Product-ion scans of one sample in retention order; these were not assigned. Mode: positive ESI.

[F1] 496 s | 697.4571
strong (>30%): 639.4961 640.5007
medium (5-30%): 80.9175 82.9147 120.9396 575.5101 576.5010 597.4842 598.4899 641.5025 695.3763 695.4750
weak (<5%): 295.1455

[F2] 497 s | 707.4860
strong (>30%): 639.4963 640.4974
medium (5-30%): 495.2650 551.3225 552.3340 607.3864 641.5036 663.4604
weak (<5%): 664.4692

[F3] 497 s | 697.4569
strong (>30%): 597.4834 639.4956 640.4995
medium (5-30%): 80.9179 82.9140 95.0579 120.9390 123.0148 195.0759 209.0588 263.2283 307.1371 575.5018 576.5038 577.5068 598.5016 641.4797 695.4456 695.5238 695.6467 697.4520
weak (<5%): 123.0554 239.2178 304.2251 343.2134 433.2348 600.5058 694.4991

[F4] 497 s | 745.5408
strong (>30%): 319.2145 449.2968 745.5411
medium (5-30%): 437.1929 450.3005 451.3098 727.5220 729.5323 742.5392 742.6025 743.4543 743.5249 743.6181
weak (<5%): 320.2136 742.4597

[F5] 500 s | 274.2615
strong (>30%): 274.2609
medium (5-30%): 88.0453 102.0638 106.0587 230.2345 256.2478 257.2518
weak (<5%): 100.0494 105.0414 148.0660 191.0681 203.0601 205.0831 230.1190 233.1167 254.2377 272.1403

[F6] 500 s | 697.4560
strong (>30%): 639.4943 640.4966
medium (5-30%): 80.9170 82.9139 575.5033 576.5023 597.4867 598.4828 641.5081 695.4653 695.6309
weak (<5%): 120.9387 337.1536 337.2637 639.4407

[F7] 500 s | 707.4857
strong (>30%): 639.4954 640.4991
medium (5-30%): 495.2683 551.3258 607.3916 608.3934 641.5031 663.4498
weak (<5%): 552.3299 664.4547

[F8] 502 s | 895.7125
strong (>30%): 895.7177
medium (5-30%): 319.2131 599.4636 615.4589 639.5055 893.7188
weak (<5%): 181.0649 184.0545 213.9954 237.0959 279.2151 315.1104 320.2193 321.2328 455.1207 575.4968 613.4344 613.4815 637.4931 638.5038 640.4984 728.5428 857.7263

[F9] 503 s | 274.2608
strong (>30%): 274.2600
medium (5-30%): 70.0328 88.0458 102.0629 256.2481
weak (<5%): 105.0410 106.0566 117.0418 203.0673 205.0807 230.2282 233.1168 254.2332

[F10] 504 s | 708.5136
strong (>30%): 495.2639 551.3260 552.3332 607.3908 608.3927 663.4535
medium (5-30%): 439.1956 440.1975 496.2667 497.2674 609.4014 639.4940 664.4590 665.4725
weak (<5%): 553.3323

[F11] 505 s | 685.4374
strong (>30%): 685.4380
weak (<5%): 553.3367

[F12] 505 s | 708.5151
strong (>30%): 495.2610 551.3262 552.3301 607.3912 608.3954 663.4536 664.4576
medium (5-30%): 439.1980 496.2676 553.3362 609.3950
weak (<5%): 665.4593

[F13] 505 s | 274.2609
strong (>30%): 274.2609
medium (5-30%): 88.0452 106.0592 117.0436 191.0658 230.2345 256.2513
weak (<5%): 70.0330 105.0392 149.0480 178.0585 203.0599 204.0738 254.2336

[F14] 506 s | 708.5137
strong (>30%): 495.2618 551.3259 552.3289 607.3910 608.3926 663.4534 664.4577
medium (5-30%): 439.1994 496.2646 553.3319 609.3953 665.4625
weak (<5%): 497.2720

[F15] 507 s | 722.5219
strong (>30%): 685.4366 686.4403
medium (5-30%): 495.2620 551.3277 607.3899 663.4553
weak (<5%): 552.3279 608.3943 664.4567

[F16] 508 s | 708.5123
strong (>30%): 495.2620 551.3255 552.3292 607.3895 608.3924 663.4531 664.4554
medium (5-30%): 439.1966 496.2658 497.2686 553.3336 609.3987 665.4573
weak (<5%): 440.1989

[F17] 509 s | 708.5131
strong (>30%): 495.2619 551.3259 552.3301 607.3904 608.3926 663.4534 664.4568
medium (5-30%): 439.1972 496.2644 497.2699 553.3321 609.3983 665.4608
weak (<5%): 440.2021

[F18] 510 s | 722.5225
strong (>30%): 685.4362 686.4400
medium (5-30%): 495.2622 551.3268 607.3904 608.3928 663.4546
weak (<5%): 552.3295 664.4569

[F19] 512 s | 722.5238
strong (>30%): 685.4369 686.4406
medium (5-30%): 495.2618 551.3264 607.3890 663.4547
weak (<5%): 552.3287 608.3939 664.4581

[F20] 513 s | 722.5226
strong (>30%): 685.4366 686.4404
medium (5-30%): 495.2627 551.3269 607.3873 663.4526
weak (<5%): 608.3959 664.4557

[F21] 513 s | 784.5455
strong (>30%): 105.0417 122.0706 123.0676 124.0617 184.0520 551.3264 607.3895 663.4537
medium (5-30%): 103.0285 106.0459 125.0635 439.1956 495.2624 496.2569 552.3351 553.3306 608.3929 664.4617 695.5201 729.5376 739.4219 781.4853 781.6380 781.7556 782.1951 782.5829 782.7354 784.5359

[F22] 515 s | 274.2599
strong (>30%): 274.2598
medium (5-30%): 70.0331 106.0597 191.0633 256.2504 257.2484
weak (<5%): 71.0529 88.0464 102.0641 117.0436 179.0635 192.0813 205.0851 230.1248 230.2345 233.1176 254.2322

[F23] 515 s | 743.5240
strong (>30%): 743.5236
medium (5-30%): 165.0664 221.0985 291.1399 319.2140 355.2133 379.1657 447.2826 448.2834 449.2979 461.1969 463.2753 685.4359 685.6621 741.3787 741.4445 741.5682 741.6305 741.6674
weak (<5%): 86.0667 320.2198 325.1492

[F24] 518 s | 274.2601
strong (>30%): 274.2604
medium (5-30%): 88.0465 102.0645 106.0573 148.0663 191.0638 218.0889 230.1201 256.2472
weak (<5%): 70.0326 102.9869 105.0434 184.9607 205.0514 205.0830 254.2365 257.2533

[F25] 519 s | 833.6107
strong (>30%): 833.6083
medium (5-30%): 759.5706 760.5753 801.5860 802.5848 803.5889
weak (<5%): 173.0595 176.0468 243.0475 265.0972 280.2267 361.2194 773.5661 774.5939 804.5942 830.6502 830.7144 831.5282 831.6477 831.7205

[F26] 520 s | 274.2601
strong (>30%): 274.2599
medium (5-30%): 88.0461 91.0237 254.2322 256.2504
weak (<5%): 70.0366 105.0428 106.0584 179.0623 191.0681 205.0878 217.0626 230.1225 230.2347 233.1221

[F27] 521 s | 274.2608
strong (>30%): 274.2602
medium (5-30%): 88.0450 106.0584 256.2482
weak (<5%): 70.0375 80.9177 100.0471 102.0635 117.0453 142.0528 155.0650 178.0615 191.0720 217.0569 218.0916 230.1219 230.2360 254.2284 257.2466 258.2591

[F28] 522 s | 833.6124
strong (>30%): 833.6095
medium (5-30%): 176.0457 759.5758 760.5667 801.5782 802.5974 803.5903
weak (<5%): 123.0162 151.0507 216.9074 244.0487 270.0787 355.0651 433.3217 551.4466 559.5291 641.5016 804.6039 829.7025 830.6830 831.4722 831.5248 831.5955 831.7003

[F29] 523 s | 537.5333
strong (>30%): 282.2671
medium (5-30%): 281.2812 283.2694 299.2940 300.2959

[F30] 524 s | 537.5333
strong (>30%): 282.2662
medium (5-30%): 281.2832 283.2689 299.2943 300.2964

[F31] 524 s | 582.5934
strong (>30%): 282.2665 299.2950
medium (5-30%): 281.2822 283.2702 300.2982 537.5322 538.5377

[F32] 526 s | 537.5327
strong (>30%): 282.2659
medium (5-30%): 281.2841 283.2689 299.2925

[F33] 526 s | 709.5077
strong (>30%): 551.3253 607.3887 641.5146 642.5168 663.4547
medium (5-30%): 311.1382 363.1709 495.2630 496.2611 552.3306 608.3934 609.4045 643.5184 664.4582 665.4542 707.1640 707.3582 707.4086 707.4589 707.5072

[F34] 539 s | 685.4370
strong (>30%): 685.4372
medium (5-30%): 282.2659 666.6394
weak (<5%): 123.0161 137.0331 176.0429 181.0631 185.0761 200.9537 264.2490 265.2501 283.2701 300.2728 341.1947 349.2272 369.1870 648.6404 667.6426 668.6473 682.3826 682.6122 683.2875 683.3923 683.5678 683.6257

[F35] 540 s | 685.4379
strong (>30%): 685.4378
medium (5-30%): 282.2647 666.6459 667.6447
weak (<5%): 176.0455 197.0544 252.2581 264.2529 265.2426 283.2717 295.1352 300.2828 321.1448 339.1322 408.3165 486.0598 625.4894 643.0764 667.6962 683.4258 683.6312

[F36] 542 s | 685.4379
strong (>30%): 685.4364
medium (5-30%): 282.2661 300.2793 666.6398 683.6334
weak (<5%): 123.0147 167.9809 193.0627 237.0888 264.2531 265.2400 267.1069 269.1190 295.1429 362.9576 553.3273 648.6249 667.6516 683.2933 683.3420 683.5380

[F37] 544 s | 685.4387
strong (>30%): 685.4366
medium (5-30%): 282.2655 666.6378
weak (<5%): 176.0446 184.8676 184.9662 197.0615 202.9951 205.0555 253.1184 255.1039 264.2552 300.2781 301.2803 310.2991 315.1871 353.1446 383.0764 437.1833 648.6328 667.6498 683.2727 683.3318 683.3785 683.4276 683.5666

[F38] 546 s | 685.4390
strong (>30%): 685.4389
medium (5-30%): 176.0430 264.2567 282.2708 648.6310 666.6404
weak (<5%): 123.0186 162.0290 173.9922 181.0626 184.9616 197.0577 237.0931 337.1462 341.1508 385.1673 392.1168 682.3381 683.3107 683.6183

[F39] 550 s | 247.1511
strong (>30%): 124.0612
medium (5-30%): 107.0343 118.9484 148.0643 165.0905 189.0939
weak (<5%): 120.0567 135.0625 228.2191

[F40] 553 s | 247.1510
strong (>30%): 124.0615
medium (5-30%): 83.0306 107.0336 148.0637 165.0929
weak (<5%): 125.0627 149.0662 189.0926

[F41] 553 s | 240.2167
strong (>30%): 198.2027
medium (5-30%): 69.0373 81.0402 83.0537 97.0707 100.0822 126.1021 128.1187 144.0581 158.0536 180.0786 196.1876 199.2048 240.2170

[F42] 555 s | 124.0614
strong (>30%): 83.0304 124.0620
medium (5-30%): 96.0155 106.0369 107.0331 121.0633 122.0729

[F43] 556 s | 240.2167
strong (>30%): 198.2022
medium (5-30%): 81.0392 83.0532 97.0748 100.0851 109.0723 114.1004 128.1171 137.1081 199.2074
weak (<5%): 98.0697 149.0833 196.1895

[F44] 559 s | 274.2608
strong (>30%): 274.2602
medium (5-30%): 88.0465 106.0590 254.2310 256.2474 257.2526
weak (<5%): 70.0333 102.0638 189.0926 191.0661 212.2216 218.0950 230.2272 272.2407

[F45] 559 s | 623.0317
strong (>30%): 477.9831 540.0030 623.0315
medium (5-30%): 289.9307 331.9417 333.9384 351.9543 393.9638 413.9687 415.9656 455.9834 457.9791 475.9893 541.0085 558.0151
weak (<5%): 353.9446

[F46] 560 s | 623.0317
strong (>30%): 477.9861 540.0038 623.0316
medium (5-30%): 331.9439 351.9484 393.9614 413.9685 415.9652 455.9800 457.9803 475.9903 541.0058 558.0144
weak (<5%): 289.9304 290.9166 559.0248

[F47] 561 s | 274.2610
strong (>30%): 274.2599
medium (5-30%): 88.0459 105.0423 117.0418 149.0607 212.2240 230.1221 256.2486
weak (<5%): 91.9344 176.9687 193.8560 206.1017

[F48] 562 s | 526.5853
strong (>30%): 159.0697 233.0763 332.1499
medium (5-30%): 72.0491 86.0663 87.0259 99.0279 110.0452 130.0410 136.0509 162.0328 172.0567 175.0873 177.0801 186.1034 207.0970 216.0477 228.1175 233.1112 234.0797 235.1036 261.1127 267.0967 333.1549 360.1567 425.1735 471.7092 501.2193

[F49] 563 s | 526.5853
strong (>30%): 159.0695 233.0762 332.1508
medium (5-30%): 72.0484 86.0660 110.0454 130.0397 132.0542 136.0514 160.0710 162.0325 172.0538 175.0891 186.1012 207.0995 214.0971 216.0487 216.0953 234.0799 235.0994 267.0923 275.1091 333.1548 372.1749 497.2235 501.2231
weak (<5%): 247.1138 432.1621

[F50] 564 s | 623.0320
strong (>30%): 477.9854 540.0047 623.0312
medium (5-30%): 331.9433 351.9474 393.9627 413.9708 415.9656 455.9812 475.9891 541.0065 558.0143
weak (<5%): 289.9310 353.9449 457.9792 478.9880

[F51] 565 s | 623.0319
strong (>30%): 477.9845 540.0038 558.0156 623.0320
medium (5-30%): 289.9284 331.9437 351.9498 393.9641 413.9687 415.9654 455.9828 457.9783 475.9870 541.0076
weak (<5%): 245.9208 290.9125 291.9264 395.9604

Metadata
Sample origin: Connopus acervatus
Instrument: impact HD
Study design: Wild mushroom fruiting bodies collected at a regional mushroom festival were profiled by untargeted LC-MS/MS to catalogue their metabolites. Samples are many different species with no treatment groups; blanks and QC runs are included.
Setting: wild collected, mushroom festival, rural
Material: mushroom fruiting body tissue
Extract: methanol
Title: Mount Pisgah Mushrooms 2019 Samples
Tags: Mushrooms, Mount Pisgah
